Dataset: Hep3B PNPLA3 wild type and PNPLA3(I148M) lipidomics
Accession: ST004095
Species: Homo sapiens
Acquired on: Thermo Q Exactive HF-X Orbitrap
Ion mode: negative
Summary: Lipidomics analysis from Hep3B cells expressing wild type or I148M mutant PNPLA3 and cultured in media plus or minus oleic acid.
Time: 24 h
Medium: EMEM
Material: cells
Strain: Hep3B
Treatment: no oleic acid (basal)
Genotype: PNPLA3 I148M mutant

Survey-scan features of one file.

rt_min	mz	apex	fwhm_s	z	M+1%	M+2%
9.47	818.5077	8.0e4	16	-	-	-
9.47	748.6167	6.3e4	19	-	-	-
9.47	918.5462	6.0e4	15	-	-	-
9.47	765.5054	5.2e4	12	-	-	-
9.48	754.5051	1.4e5	6	1	50	-
9.48	738.5094	1.4e5	9	1	43	-
9.48	975.5213	8.2e4	8	-	-	-
9.48	924.5763	7.5e4	11	1	82	-
9.48	744.4832	5.8e4	5	-	-	-
9.48	783.5861	4.5e4	4	-	-	-
9.48	297.2433	4.2e4	17	-	-	-
9.48	928.4874	4.0e4	5	-	-	-
9.48	527.4668	4.0e4	5	-	-	-
9.50	752.5258	6.8e4	15	-	-	-
9.50	1502.0438	6.0e4	9	1	58	-
9.50	1453.0308	4.2e4	9	-	-	-
9.50	232.9311	4.1e4	9	-	-	-
9.51	838.5510	8.8e4	15	-	-	-
9.51	934.5036	7.1e4	8	-	-	-
9.51	369.3374	5.2e4	15	-	-	-
9.51	228.9938	4.0e4	28	-	-	-
9.53	786.5312	1.2e5	16	-	-	-
9.54	680.4671	7.0e4	9	-	-	-
9.54	778.5421	4.5e4	4	-	-	-
9.56	972.4742	5.4e4	6	-	-	-
9.56	242.4973	4.1e4	5	-	-	-
9.56	314.1122	3.7e4	6	-	-	-
9.57	721.5508	1.6e5	10	1	60	-
9.57	608.4514	8.0e4	8	-	-	-
9.57	384.9350	5.4e4	14	-	-	-
9.57	1478.0406	4.8e4	12	-	-	-
9.59	875.4893	9.3e4	7	-	-	-
9.59	964.4544	7.4e4	7	-	-	-
9.59	890.4492	6.1e4	7	-	-	-
9.59	958.4356	4.2e4	7	-	-	-
9.59	239.0922	4.2e4	25	-	-	-
9.60	706.4668	1.1e5	9	1	27	-
9.60	1363.0368	4.7e4	6	-	-	-
9.60	787.5327	4.6e4	10	-	-	-
9.60	847.5483	3.9e4	6	-	-	-
9.60	454.4350	3.8e4	6	-	-	-
9.62	652.4559	1.2e5	12	1	43	-
9.62	896.4669	1.2e5	8	1	70	-
9.62	869.5199	1.1e5	7	1	73	-
9.62	874.4831	8.0e4	8	-	-	-
9.62	1537.0314	5.1e4	10	-	-	-
9.62	387.1026	3.8e4	10	-	-	-
9.62	311.2230	3.5e4	15	-	-	-
9.63	730.5035	5.1e4	8	-	-	-
9.63	356.1439	4.5e4	14	-	-	-
9.65	778.4650	1.4e5	6	-	-	-
9.65	904.4870	7.0e4	6	-	-	-
9.66	1536.0272	6.1e4	7	-	-	-
9.66	895.5349	5.9e4	12	-	-	-
9.66	228.9939	4.4e4	6	-	-	-
9.66	302.8328	4.3e4	5	-	-	-
9.66	250.9643	3.7e4	8	-	-	-
9.68	892.5321	2.0e5	13	1	55	-
9.68	827.5543	1.9e5	13	-	-	-
9.68	825.5019	5.2e4	8	-	-	-
9.68	226.9656	4.5e4	13	-	-	-
9.68	409.3113	4.0e4	13	-	-	-
9.69	960.5194	7.7e4	7	-	-	-
9.69	775.6163	7.2e4	12	-	-	-
9.69	978.4916	6.3e4	15	-	-	-
9.71	953.2339	1.8e5	4	1	40	-
9.71	951.2353	1.4e5	6	1	77	-
9.71	715.5117	1.2e5	22	1	34	-
9.71	910.5038	1.1e5	19	-	-	-
9.71	854.4960	9.8e4	13	1	80	-
9.71	901.5066	9.0e4	6	-	-	-
9.71	871.5355	8.0e4	4	-	-	-
9.71	223.0281	5.4e4	13	-	-	-
9.71	271.2280	4.1e4	14	-	-	-
9.71	315.2541	4.0e4	5	-	-	-
9.72	215.1285	4.3e4	9	-	-	-
9.74	727.5999	1.3e5	15	-	-	-
9.74	783.5008	8.2e4	8	-	-	-
9.74	1038.6589	7.8e4	4	-	-	-
9.74	499.4353	6.2e4	9	-	-	-
9.74	765.5754	5.7e4	6	-	-	-
9.75	993.4940	2.3e5	6	-	-	-
9.75	1339.7333	1.1e5	7	-	-	-
9.75	1061.4802	1.0e5	5	-	-	-
9.75	780.5191	7.4e4	14	-	-	-
9.75	482.3361	5.3e4	6	-	-	-
9.77	673.5281	3.1e5	12	1	45	-
9.77	987.4759	2.7e5	4	-	-	-
9.77	1716.0428	1.9e5	4	1	75	55
9.77	573.4159	1.7e5	8	-	-	-
9.77	1587.0480	1.3e5	4	1	92	-
9.77	864.8825	1.2e5	4	-	-	-
9.77	1595.0169	1.0e5	5	1	118	-
9.77	839.6185	1.0e5	15	1	68	-
9.77	681.6152	9.4e4	20	1	55	-
9.77	1225.7414	9.3e4	13	-	-	-
9.77	302.8279	8.2e4	11	-	-	-
9.77	743.6347	7.7e4	20	-	-	-
9.77	214.3798	7.3e4	4	-	-	-
9.77	210.8836	6.5e4	19	-	-	-
9.78	214.4136	2.1e5	9	-	-	-
9.78	1742.0551	1.1e5	4	1	102	-
9.78	794.5558	1.0e5	13	-	-	-
9.78	233.9302	7.5e4	26	-	-	-
9.78	329.2333	4.5e4	8	-	-	-
9.80	473.2824	1.7e5	25	-	-	-
9.80	866.4509	9.5e4	8	-	-	-
9.80	732.5214	9.1e4	8	-	-	-
9.80	728.6037	8.1e4	19	-	-	-
9.80	736.1197	7.0e4	4	-	-	-
9.80	462.3227	6.3e4	15	-	-	-
9.81	763.6034	2.5e5	14	-	-	-
9.81	409.3111	5.4e4	8	-	-	-
9.83	1621.0312	1.1e5	7	1	96	-
9.83	883.0472	8.2e4	3	-	-	-
9.84	220.8771	9.2e4	12	-	-	-
9.84	220.8836	5.7e4	8	-	-	-
9.84	474.2861	5.1e4	12	-	-	-
9.86	900.5767	2.5e5	12	1	55	-
9.86	1614.0675	8.2e4	6	-	-	-
9.86	884.0017	7.3e4	6	-	-	-
9.86	221.1347	4.2e4	5	-	-	-
9.87	1019.5089	2.7e5	9	1	55	-
9.87	1768.0723	1.1e5	7	1	108	-
9.87	884.4346	9.3e4	8	-	-	-
9.87	875.9337	8.7e4	5	-	-	-
9.87	1082.4828	5.5e4	4	-	-	-
9.87	239.1287	4.6e4	11	-	-	-
9.87	398.3724	4.3e4	11	-	-	-
9.87	212.9988	3.8e4	8	-	-	-
9.89	214.1346	1.5e5	140	-	-	-
9.89	1013.4926	1.5e5	9	1	64	-
9.89	1087.4942	1.3e5	6	-	-	-
9.89	910.5059	7.6e4	5	-	-	-
9.89	236.9298	5.4e4	13	-	-	-
9.89	220.8891	5.2e4	6	-	-	-
9.89	773.6421	4.9e4	9	-	-	-
9.89	203.0596	4.7e4	14	-	-	-
9.90	859.5857	2.1e5	22	1	70	26
9.90	299.9190	1.9e5	84	-	-	-
9.90	216.8794	7.5e4	8	-	-	-
9.90	202.9285	6.2e4	7	-	-	-
9.90	645.4980	6.0e4	7	-	-	-
9.90	783.5860	5.3e4	10	-	-	-
9.90	227.0923	4.2e4	11	-	-	-
9.92	922.6115	1.9e5	12	1	49	-
9.92	499.4355	4.6e4	11	-	-	-
9.92	232.9311	3.9e4	12	-	-	-
9.93	482.3358	6.9e4	13	-	-	-
9.93	816.4363	6.7e4	8	-	-	-
9.93	830.5955	6.6e4	11	-	-	-
9.93	1226.7439	6.2e4	6	-	-	-
9.93	664.4773	4.9e4	8	-	-	-
9.93	890.4398	4.5e4	11	-	-	-
9.93	224.8801	4.1e4	10	-	-	-
9.95	868.5322	1.6e5	14	1	66	-
9.95	822.4526	1.1e5	8	-	-	-
9.95	800.4739	8.8e4	7	1	62	-
9.95	934.4389	6.5e4	5	-	-	-
9.95	645.4499	5.2e4	10	-	-	-
9.95	936.5187	5.2e4	5	-	-	-
9.96	850.4881	1.5e5	6	-	-	-
9.96	872.4672	1.2e5	10	-	-	-
9.96	866.4516	1.0e5	7	1	52	-
9.96	315.2540	3.9e4	4	-	-	-
9.98	754.4643	1.9e5	17	1	45	-
9.98	718.4826	1.5e5	9	-	-	-
9.98	329.0326	7.8e4	12	-	-	-
9.98	228.9055	5.5e4	12	-	-	-
9.98	695.4660	5.0e4	8	-	-	-
9.98	312.1718	4.2e4	6	-	-	-
9.99	763.5624	1.5e5	5	1	49	-
9.99	787.4752	1.2e5	9	1	50	-
9.99	740.5246	9.6e4	20	-	-	-
9.99	823.4555	5.1e4	6	-	-	-
10.01	660.4609	4.3e4	11	-	-	-
10.02	780.4810	1.5e5	8	1	52	-
10.02	529.3902	8.6e4	6	-	-	-
10.02	300.0965	7.2e4	26	-	-	-
10.02	848.4673	5.1e4	5	-	-	-
10.02	1513.0284	4.8e4	6	-	-	-
10.04	830.4963	1.2e5	9	-	-	-
10.04	676.4927	1.1e5	13	-	-	-
10.04	716.6164	3.5e4	10	-	-	-
10.05	730.5484	2.7e5	10	1	50	-
10.07	862.5611	2.8e5	11	1	50	18
10.07	831.4936	1.3e5	6	-	-	-
10.07	813.4946	6.2e4	8	-	-	-
10.07	1512.0252	5.7e4	13	-	-	-
10.08	1562.0407	5.6e4	9	-	-	-
10.08	1109.6957	4.9e4	7	-	-	-
10.10	954.5025	2.2e5	11	1	65	-
10.10	766.5311	1.4e5	18	-	-	-
10.10	759.5659	1.3e5	13	-	-	-
10.10	1028.5077	1.1e5	12	1	59	-
10.10	785.5351	1.0e5	11	-	-	-
10.10	1023.4935	7.0e4	6	-	-	-
10.10	939.5290	5.5e4	7	-	-	-
10.10	898.4813	5.2e4	8	-	-	-
10.11	1672.0809	1.1e5	8	-	-	-
10.11	206.1416	1.1e5	13	-	-	-
10.11	1588.0565	6.5e4	9	1	106	-
10.11	876.5023	6.0e4	9	-	-	-
10.13	845.5203	1.4e5	8	-	-	-
10.13	206.1358	1.2e5	12	-	-	-
10.13	908.5068	1.1e5	11	-	-	-
10.13	926.5928	9.1e4	12	-	-	-
10.13	1538.0420	7.5e4	8	1	102	-
10.13	206.0130	5.5e4	6	-	-	-
10.14	817.6916	1.8e5	6	-	-	-
10.14	818.6805	1.1e5	7	-	-	-
10.14	841.5349	1.0e5	10	-	-	-
10.14	1555.0749	6.1e4	8	-	-	-
10.16	825.4774	1.7e5	8	-	-	-
10.16	824.9965	1.2e5	3	-	-	-
10.16	1848.2125	8.2e4	7	1	149	-
10.16	206.3920	5.5e4	11	-	-	-
10.17	1022.6624	2.8e5	10	1	50	-
10.17	1136.6551	1.6e5	10	1	63	-
10.17	1022.4909	1.3e5	10	-	-	-
10.17	1630.1072	1.1e5	7	1	101	-
10.17	703.5120	6.8e4	8	-	-	-
10.17	206.3873	6.7e4	10	-	-	-
10.18	814.5164	1.3e5	12	-	-	-
10.18	830.5204	1.1e5	4	-	-	-
10.18	938.5256	1.1e5	11	-	-	-
10.18	203.0598	4.6e4	8	-	-	-
10.22	918.5484	2.4e5	12	1	57	31
10.22	872.5381	1.0e5	14	-	-	-
10.24	1584.0282	7.0e4	3	-	-	-
10.26	1516.0395	2.6e5	8	1	119	62
10.26	871.5344	2.4e5	11	-	-	-
10.26	866.4499	2.1e5	8	1	56	-
10.26	730.7023	1.0e5	10	-	-	-
10.26	940.4550	9.2e4	4	-	-	-
10.26	302.8310	8.6e4	31	-	-	-
10.26	934.4406	7.6e4	4	-	-	-
10.27	872.4683	2.8e5	8	1	55	-
10.27	785.5173	2.7e5	9	-	-	-
10.27	1473.9906	2.7e5	5	1	122	56
10.27	1455.0220	9.7e4	6	-	-	-
10.29	742.3494	1.1e5	8	-	-	-
10.29	839.6172	7.2e4	9	-	-	-
10.30	1500.0042	2.2e5	5	1	76	41
10.30	1542.0574	2.2e5	12	1	76	-
10.30	329.0324	6.1e4	7	-	-	-
10.30	233.9303	5.7e4	7	-	-	-
10.32	397.3685	1.7e5	30	-	-	-
10.32	791.5502	9.2e4	32	-	-	-
10.32	294.1793	8.3e4	45	-	-	-
10.32	462.3224	6.2e4	19	-	-	-
10.33	702.5870	1.1e5	29	-	-	-
10.33	1511.0309	1.1e5	6	-	-	-
10.33	730.5812	1.0e5	5	-	-	-
10.33	482.3359	7.0e4	7	-	-	-
10.33	738.5807	6.0e4	8	-	-	-
10.35	772.5213	2.5e5	12	-	-	-
10.35	815.5070	2.0e5	13	1	63	-
10.35	1519.0515	1.0e5	12	-	-	-
10.35	883.4905	9.2e4	7	-	-	-
10.35	1481.0408	7.3e4	6	-	-	-
10.35	551.4798	6.9e4	19	-	-	-
10.35	474.2859	6.2e4	12	-	-	-
10.35	440.4189	6.0e4	14	-	-	-
10.35	239.0923	5.8e4	37	-	-	-
10.36	815.6521	2.3e5	14	1	67	-
10.36	1544.0624	9.1e4	19	-	-	-
10.36	966.4707	8.9e4	6	-	-	-
10.36	407.1687	8.6e4	13	-	-	-
10.36	683.6093	7.8e4	12	-	-	-
10.38	1526.0220	2.8e5	5	1	75	52
10.38	735.5823	2.2e5	24	-	-	-
10.38	892.4652	2.0e5	11	1	58	-
10.38	762.1235	1.5e5	8	-	-	-
10.38	1512.0322	1.2e5	10	-	-	-
10.38	927.5221	1.2e5	4	-	-	-
10.38	1537.0479	1.2e5	5	1	126	-
10.38	236.1051	1.1e5	19	-	-	-
10.38	681.6153	1.1e5	16	-	-	-
10.38	876.4957	1.0e5	8	-	-	-
10.38	756.4105	9.6e4	5	-	-	-
10.38	728.6035	8.6e4	13	-	-	-
10.38	730.6576	8.6e4	15	-	-	-
10.38	762.9093	8.5e4	6	-	-	-
10.39	898.4827	2.5e5	8	1	43	-
10.39	686.4770	2.3e5	13	1	42	-
10.39	473.2824	2.0e5	20	-	-	-
10.39	508.4734	1.6e5	8	-	-	-
10.39	694.4809	8.1e4	5	-	-	-
10.39	203.0597	6.0e4	14	-	-	-
10.41	859.5850	2.1e5	18	-	-	-
10.41	544.4503	1.1e5	8	-	-	-
10.42	722.5882	1.2e5	12	-	-	-
10.42	297.1623	9.0e4	35	-	-	-
10.44	748.6127	2.3e5	15	1	30	-
10.44	951.5221	1.4e5	5	-	-	-
10.44	571.4693	1.3e5	8	-	-	-
10.44	715.6129	1.2e5	32	-	-	-
10.44	846.5303	1.1e5	11	-	-	-
10.44	1458.1479	1.1e5	5	-	-	-
10.44	221.1544	1.0e5	23	-	-	-
10.44	744.5958	9.4e4	12	-	-	-
10.44	495.4785	5.4e4	11	-	-	-
10.44	236.9299	4.6e4	8	-	-	-
10.45	699.6180	1.4e5	13	1	41	-
10.45	856.5327	1.1e5	21	-	-	-
10.45	248.9526	7.1e4	9	-	-	-
10.45	839.6112	6.6e4	9	-	-	-
10.47	711.6534	3.1e5	15	-	-	-
10.47	721.5858	2.1e5	12	-	-	-
10.47	714.5530	1.9e5	9	1	37	-
10.47	849.5621	1.7e5	20	-	-	-
10.47	752.5384	6.9e4	4	-	-	-
10.47	745.5531	5.8e4	10	-	-	-
10.48	845.5974	1.7e5	14	-	-	-
10.48	727.6002	1.6e5	17	-	-	-
10.48	795.5558	1.0e5	8	-	-	-
10.48	206.9722	1.0e5	15	-	-	-
10.48	271.0159	8.7e4	9	-	-	-
10.48	773.1393	8.1e4	12	3	163	-
10.48	329.0325	7.4e4	7	-	-	-
10.48	977.4964	6.8e4	6	-	-	-
10.48	409.3110	6.7e4	16	-	-	-
10.48	300.0964	5.9e4	5	-	-	-
10.48	509.4942	5.4e4	9	-	-	-
10.50	1094.6842	1.8e5	7	1	51	-
10.50	909.5075	1.6e5	11	1	61	-
10.50	823.6237	1.5e5	13	1	74	-
10.50	860.5896	1.5e5	9	-	-	-
10.50	779.8402	6.6e4	10	-	-	-
10.51	910.5548	2.4e5	10	-	-	-
10.51	833.5193	2.2e5	6	-	-	-
10.51	226.9782	2.2e5	9	-	-	-
10.51	212.9106	8.5e4	6	-	-	-
10.51	841.6288	8.0e4	14	-	-	-
10.51	830.5952	6.3e4	12	-	-	-
10.51	228.9054	6.1e4	7	-	-	-
10.51	971.4796	6.0e4	6	-	-	-
10.53	794.5564	2.5e5	13	-	-	-
10.53	299.9189	1.3e5	15	-	-	-
10.53	796.5921	8.1e4	14	-	-	-
10.53	1549.0750	6.6e4	6	-	-	-
10.53	207.0883	6.4e4	14	-	-	-
10.54	807.4999	1.0e5	10	-	-	-
10.54	869.5359	7.4e4	11	-	-	-
10.54	219.8784	6.7e4	10	-	-	-
10.54	874.4846	6.0e4	5	-	-	-
10.56	773.5996	1.3e5	9	-	-	-
10.56	903.4925	1.1e5	13	-	-	-
10.56	816.6080	8.5e4	24	-	-	-
10.56	313.2384	6.2e4	11	-	-	-
10.56	774.1414	4.9e4	5	-	-	-
10.57	812.5856	1.2e5	18	-	-	-
10.57	818.4973	9.8e4	7	-	-	-
10.59	1476.0983	2.0e5	7	1	144	85
10.59	803.5540	1.5e5	23	-	-	-
10.59	707.4877	1.2e5	10	-	-	-
10.59	1454.0746	8.2e4	4	-	-	-
10.59	227.0922	5.6e4	10	-	-	-
10.60	742.6330	1.6e5	30	-	-	-
10.60	687.5114	1.3e5	5	-	-	-
10.60	1487.0795	1.2e5	5	1	63	-
10.60	741.6099	1.0e5	8	-	-	-
10.60	1503.1135	9.5e4	10	-	-	-
10.62	214.4116	2.1e5	26	-	-	-
10.62	945.5128	1.2e5	11	1	69	-
10.62	748.2029	1.1e5	6	-	-	-
10.62	216.8792	6.2e4	9	-	-	-
10.63	1518.1206	2.1e5	8	1	97	-
10.63	1511.0856	1.6e5	6	1	75	-
10.63	737.5371	1.4e5	12	1	61	-
10.63	932.6328	8.5e4	6	-	-	-
10.65	877.5238	3.1e5	12	1	46	-
10.65	741.6489	2.2e5	8	-	-	-
10.65	214.4098	1.4e5	6	-	-	-
10.65	748.9507	1.4e5	6	-	-	-
10.65	1491.1108	1.2e5	6	-	-	-
10.65	688.4954	8.0e4	8	-	-	-
10.66	831.5278	1.2e5	13	-	-	-
10.66	747.4414	1.1e5	5	-	-	-
10.66	214.4160	8.2e4	5	-	-	-
10.66	1529.1218	7.3e4	8	-	-	-
10.67	1622.1189	8.0e4	9	-	-	-
10.67	1580.0885	7.7e4	6	-	-	-
10.69	597.4851	1.5e5	6	-	-	-
10.69	570.4652	1.5e5	5	-	-	-
10.71	1553.1273	3.1e5	7	1	95	46
10.71	820.5706	1.2e5	11	-	-	-
10.72	1025.2537	9.0e4	6	1	92	85
10.72	1621.1143	8.9e4	4	-	-	-
10.72	344.9789	6.7e4	5	-	-	-
10.73	481.3322	2.3e5	15	1	41	-
10.73	986.5353	1.1e5	6	-	-	-
10.73	212.6453	6.1e4	5	-	-	-
10.73	212.6402	6.1e4	7	-	-	-
10.73	210.8836	5.7e4	6	-	-	-
10.75	1656.1192	1.2e5	8	1	134	-
10.75	864.5771	9.1e4	7	-	-	-
10.75	792.5493	7.6e4	7	-	-	-
10.75	851.0095	6.6e4	5	-	-	-
